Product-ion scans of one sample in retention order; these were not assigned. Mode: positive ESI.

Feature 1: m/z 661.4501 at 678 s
Major (>30%): 661.4494
Moderate (10-30%): 157.1218
Minor (<10%): 115.0740 158.1277 177.1200 206.1401 215.1635 235.1559 273.2050 293.1972 313.2035 331.2497 353.2289 371.2374 372.2480 411.2766 429.2835 487.3221 489.3515 592.4908 659.4894 659.5468

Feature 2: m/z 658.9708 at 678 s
Major (>30%): 157.1218 177.1198 215.1630
Moderate (10-30%): 206.1389 233.1747 273.2043 353.2278 429.2801 545.3628
Minor (<10%): 99.0835 115.0752 175.1334 216.1688 235.1597 255.1584 264.1833 331.2463 371.2435 563.3716 585.3975 591.4924 621.4034

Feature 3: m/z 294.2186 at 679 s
Major (>30%): 221.1635 249.1597 294.2146
Moderate (10-30%): 125.0725 134.0964 137.0696 191.0796 193.1308 237.1238 247.1436 250.1637 254.2832 292.1984
Minor (<10%): 126.0725 158.0614 165.0682 165.0963 180.1029 221.1275 222.1607 236.1419 240.1464

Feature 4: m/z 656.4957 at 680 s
Major (>30%): 157.1221
Moderate (10-30%): 115.0772 175.1315 215.1607 233.1754 273.2119 371.2402 487.3220
Minor (<10%): 99.0803 159.1384 206.1400 291.2205 299.3036 331.2432 353.2246 429.2883 430.2855 545.3626 585.4008 604.4044 621.4101 653.5157

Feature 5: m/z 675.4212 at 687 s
Major (>30%): 675.4202
Moderate (10-30%): 673.5082
Minor (<10%): 129.0520 165.1637 199.1424 347.1691 395.2103 442.2526 474.2688

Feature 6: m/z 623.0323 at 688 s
Major (>30%): 393.9674 475.9943 477.9887 540.0054 558.0146 623.0309
Moderate (10-30%): 289.9436 331.9547 413.9781 455.9850 541.0008
Minor (<10%): 269.9396 287.9477 290.9265 292.9315 349.9611 352.9394 353.9520 391.9673 395.9760 415.9702 457.9807

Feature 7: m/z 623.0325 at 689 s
Major (>30%): 540.0054 558.0179 623.0289
Moderate (10-30%): 393.9721 413.9758 455.9928 475.9907 477.9896 541.0090
Minor (<10%): 245.9356 287.9470 309.9486 329.9591 331.9554 351.9605 352.9401 353.9551 395.9674 415.9739 457.9835 478.9837 621.4168

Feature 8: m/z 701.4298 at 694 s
Major (>30%): 701.4314
Minor (<10%): 164.9259 436.0528 551.4946 660.9810

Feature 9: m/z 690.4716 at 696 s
Major (>30%): 690.4700
Moderate (10-30%): 157.1227 215.1623 353.2255
Minor (<10%): 101.0963 115.0797 158.1311 177.1181 182.1943 195.1026 233.1743 243.0608 255.1602 371.2433 419.1621 429.2818 430.2720 437.2159 487.3217 687.4337 687.4780 688.4780

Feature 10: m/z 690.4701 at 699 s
Major (>30%): 690.4712
Moderate (10-30%): 157.1225
Minor (<10%): 99.0806 177.1220 206.1381 215.1633 216.1656 235.1615 255.1519 353.2314 371.2400 393.2541 411.2685 429.2856 430.2811 487.3286 545.3646 620.5303 661.4592 687.4650 688.4929 688.5514

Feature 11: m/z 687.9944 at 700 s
Major (>30%): 157.1224 215.1648 685.4286
Moderate (10-30%): 99.0832 115.0750 158.1271 177.1196 186.1261 206.1412 273.2092 293.7023 353.2299 371.2406 429.2876 447.2907 487.3246 686.4378
Minor (<10%): 175.1306 234.1794 295.1913 389.2528 679.4624

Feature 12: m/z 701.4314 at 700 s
Major (>30%): 699.4125 701.4274
Minor (<10%): 128.1087 172.0641 176.0663 196.1080 262.0936 313.0343 360.1847 459.1316

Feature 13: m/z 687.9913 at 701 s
Major (>30%): 157.1219 215.1644
Moderate (10-30%): 158.1236 175.1326 177.1188 206.1446 235.1585 331.2454 353.2313 371.2387 429.2824 487.3276 545.3654 685.4358 686.4340
Minor (<10%): 117.0947 233.1751 255.1591 295.1891 469.3133 585.3984 661.4489

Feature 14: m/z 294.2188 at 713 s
Major (>30%): 221.1658 247.1441 249.1598 250.1631 294.2186
Moderate (10-30%): 125.0707 134.1003 137.0723 162.0889 193.1352 221.1270 248.1447
Minor (<10%): 108.0848 164.1094 166.1239 176.1057 191.1215 194.0829 199.0957 222.1691 237.1177 255.1418

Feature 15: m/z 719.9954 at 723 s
Major (>30%): 719.9969
Moderate (10-30%): 157.1232
Minor (<10%): 99.0799 115.0740 117.0898 124.0898 214.1189 215.1603 229.0483 251.0508 264.1808 265.1097 273.1981 313.1990 353.2344 371.2446 403.2271 429.2852 430.2916 487.3084 587.2592 717.3229

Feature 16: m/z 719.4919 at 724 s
Major (>30%): 157.1233 719.4884
Minor (<10%): 115.0721 142.1279 169.1165 175.1364 177.1184 206.1360 215.1318 215.1643 217.1547 235.1598 273.2097 313.0463 331.2459 348.2822 353.2353 371.2379 420.2629 429.2842 678.9841 717.4645

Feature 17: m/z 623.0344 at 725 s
Major (>30%): 475.9960 477.9901 540.0057 623.0357
Moderate (10-30%): 287.9476 289.9394 393.9680 413.9727 415.9752 455.9897 540.9946 558.0202
Minor (<10%): 233.0797 247.0006 354.9531 368.1014 371.0157 373.9689 375.9813 414.9727 519.9915 621.4012

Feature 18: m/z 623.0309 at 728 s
Major (>30%): 393.9716 477.9798 540.0070 558.0169 623.0334
Moderate (10-30%): 254.9335 274.9349 331.9546 351.9630 413.9731 415.9627 455.9993 475.9975 541.0099 620.5320 621.5134
Minor (<10%): 245.9355 290.9279 329.9567 457.9842 602.0399 621.4098

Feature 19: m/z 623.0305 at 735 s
Major (>30%): 477.9905 540.0066 558.0201 623.0304
Moderate (10-30%): 125.9924 248.9106 289.9421 291.9380 329.9581 351.9622 393.9745 415.9705 455.9824 475.9921 541.0026
Minor (<10%): 134.9862 248.9828 395.9790 409.2047 477.0074 542.0020 551.3367

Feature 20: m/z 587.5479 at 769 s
Major (>30%): 587.5464
Minor (<10%): 106.9638 109.1083 175.0322 259.0642 273.0631 304.0785 317.1860

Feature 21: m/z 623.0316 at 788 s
Major (>30%): 477.9878 540.0063 558.0162 623.0308
Moderate (10-30%): 331.9550 351.9611 393.9679 413.9780 415.9702 455.9867 475.9918 541.0066
Minor (<10%): 269.9370 287.9463 289.9409 311.9469 333.9490 352.9470 395.9622 416.9621 457.9871 478.9825

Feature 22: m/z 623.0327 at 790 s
Major (>30%): 477.9880 540.0065 623.0323
Moderate (10-30%): 393.9694 413.9761 415.9715 455.9879 475.9940 541.0076 558.0154
Minor (<10%): 125.9920 287.9483 289.9423 290.9292 331.9536 351.9592 353.9582 373.9639 395.9667 457.9823

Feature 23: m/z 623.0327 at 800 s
Major (>30%): 477.9889 540.0051 558.0164 623.0319
Moderate (10-30%): 393.9705 413.9786 415.9745 455.9866 475.9936 541.0083
Minor (<10%): 269.9367 287.9472 289.9445 291.9381 331.9544 351.9596 353.9570 395.9666 457.9841 478.9845 559.0214

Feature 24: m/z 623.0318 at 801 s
Major (>30%): 477.9905 540.0059 558.0165 623.0312
Moderate (10-30%): 331.9539 393.9709 413.9762 415.9723 455.9884 475.9938 541.0087
Minor (<10%): 289.9447 290.9287 329.9569 333.9503 351.9610 352.9451 353.9544 373.9635 395.9663 457.9853 478.9830

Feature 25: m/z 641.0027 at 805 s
Major (>30%): 602.0178 622.0309
Moderate (10-30%): 98.0328 215.1411 244.1244 266.9156 289.9879 300.1086 397.0021 457.8409 461.2703 498.9726 519.0065 531.0253 559.7373 567.4564 641.0081

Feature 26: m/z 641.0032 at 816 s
Major (>30%): 602.0209
Moderate (10-30%): 152.0552 244.1273 383.9002 471.1227 505.3586 515.7736 538.0056 542.1246 603.0269 622.0319
Minor (<10%): 446.9735 459.4552 594.7868

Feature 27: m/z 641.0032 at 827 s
Major (>30%): 602.0244
Moderate (10-30%): 152.0586 214.1200 497.8238 582.0092 640.9968
Minor (<10%): 164.1002 169.1393 227.1771 424.0144 470.8345 540.0461 603.0137

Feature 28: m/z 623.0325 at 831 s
Major (>30%): 477.9890 540.0054 558.0172 623.0311
Moderate (10-30%): 331.9550 393.9698 413.9756 415.9716 455.9873 475.9935 541.0087
Minor (<10%): 269.9362 289.9444 290.9301 329.9588 333.9496 351.9595 353.9558 373.9639 395.9675 457.9834 478.9892

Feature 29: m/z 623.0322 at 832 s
Major (>30%): 477.9893 540.0062 558.0172 623.0319
Moderate (10-30%): 331.9543 393.9711 413.9771 415.9719 455.9868 475.9932 541.0088
Minor (<10%): 269.9370 287.9464 289.9430 329.9565 351.9591 353.9552 373.9655 395.9666 457.9827 478.9873 559.0227

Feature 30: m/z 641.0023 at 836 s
Major (>30%): 602.0253
Moderate (10-30%): 195.1041 227.0727 409.2805 462.0749 518.8849 603.0129 641.0007

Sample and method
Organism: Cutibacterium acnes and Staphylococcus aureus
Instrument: maXis
Preparation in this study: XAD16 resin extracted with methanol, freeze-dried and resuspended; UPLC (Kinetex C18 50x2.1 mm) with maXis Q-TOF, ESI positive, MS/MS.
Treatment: coculture
Method: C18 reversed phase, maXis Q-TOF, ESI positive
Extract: methanol-water (4:1)
Medium: BHI with XAD16
Material: culture XAD16 extract
Setting: anaerobic
Strain: KPA171202 and JE2
Title: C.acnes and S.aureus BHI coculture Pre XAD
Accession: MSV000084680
